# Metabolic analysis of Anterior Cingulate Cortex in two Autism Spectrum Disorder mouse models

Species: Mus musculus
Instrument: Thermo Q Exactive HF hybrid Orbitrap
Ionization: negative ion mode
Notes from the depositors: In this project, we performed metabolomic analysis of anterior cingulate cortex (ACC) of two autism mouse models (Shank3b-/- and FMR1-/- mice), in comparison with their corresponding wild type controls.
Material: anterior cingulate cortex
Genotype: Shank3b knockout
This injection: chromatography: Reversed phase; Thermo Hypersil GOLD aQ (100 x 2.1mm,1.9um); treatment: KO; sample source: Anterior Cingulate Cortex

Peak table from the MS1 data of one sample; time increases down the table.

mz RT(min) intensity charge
596.5276 16.23 2.6e5 1
856.6091 16.24 1.4e5 -
771.3509 16.24 1.4e5 -
635.4580 16.24 1.2e5 -
115.9230 16.26 2.4e5 -
797.5519 16.26 1.1e5 -
865.5055 16.31 6.2e5 1
983.5482 16.31 2.5e5 1
854.5963 16.31 2.2e5 1
847.6289 16.32 9.0e5 1
167.0194 16.32 1.8e5 -
265.1259 16.32 1.2e5 -
844.5656 16.32 1.1e5 -
700.5314 16.34 1.2e6 1
884.6047 16.34 7.4e5 1
862.6185 16.34 2.8e5 -
115.9246 16.34 1.2e5 -
181.0351 16.35 2.2e5 -
149.0095 16.35 1.6e5 -
841.5804 16.35 1.1e5 -
313.0794 16.37 1.1e5 -
738.5104 16.38 9.9e5 1
788.5221 16.38 6.5e5 1
728.5623 16.38 3.5e5 1
841.5058 16.38 1.7e5 1
709.0198 16.38 1.2e5 -
940.5388 16.38 1.1e5 1
863.6233 16.40 1.4e5 -
435.1341 16.40 1.3e5 -
1090.9894 16.42 3.3e5 2
708.3511 16.42 1.9e5 3
826.6799 16.42 1.5e5 -
753.5622 16.42 1.4e5 -
562.5217 16.44 9.2e5 1
339.3276 16.44 6.6e5 1
694.4738 16.44 2.4e5 1
768.5591 16.44 1.9e5 1
1063.0293 16.44 1.7e5 2
776.5625 16.45 1.0e6 1
1064.0316 16.45 1.2e5 2
115.9258 16.45 1.1e5 -
649.5545 16.49 3.5e5 1
208.9220 16.49 1.2e5 -
143.9255 16.49 1.1e5 -
742.5861 16.50 2.5e5 1
802.6082 16.50 1.1e5 -
860.6050 16.52 6.6e5 1
343.1410 16.52 1.9e5 -
444.2441 16.52 1.2e5 -
761.5836 16.52 1.1e5 -
916.4741 16.53 8.4e5 2
830.5949 16.53 1.2e5 1
886.5563 16.55 5.8e5 1
365.3432 16.55 4.0e5 1
951.4717 16.55 3.0e5 -
216.8543 16.55 2.7e5 -
702.5466 16.55 2.3e5 1
856.5138 16.55 2.1e5 -
118.9247 16.56 5.7e5 -
760.5166 16.57 1.3e5 1
952.4737 16.59 2.0e5 1
837.5425 16.59 1.3e5 -
857.5175 16.59 1.2e5 -
864.5789 16.60 1.1e6 1
885.5530 16.60 1.1e6 -
918.9864 16.60 3.3e5 -
950.4730 16.60 1.3e5 -
919.4886 16.60 1.1e5 -
764.5217 16.62 5.3e5 1
895.6302 16.62 1.2e5 -
165.8379 16.63 1.7e5 -
726.5471 16.64 1.2e6 1
918.4849 16.64 6.8e5 -
894.6266 16.65 2.3e5 -
163.8409 16.65 1.7e5 -
675.5706 16.71 1.2e5 1
790.5651 16.77 1.3e5 1
262.0319 16.80 1.5e5 -
285.9567 16.84 1.3e5 -
262.1123 16.88 1.2e5 -
236.0380 16.89 1.1e5 -
263.0450 16.92 1.2e5 -
262.0555 16.95 1.2e5 -
236.0384 16.95 1.1e5 -
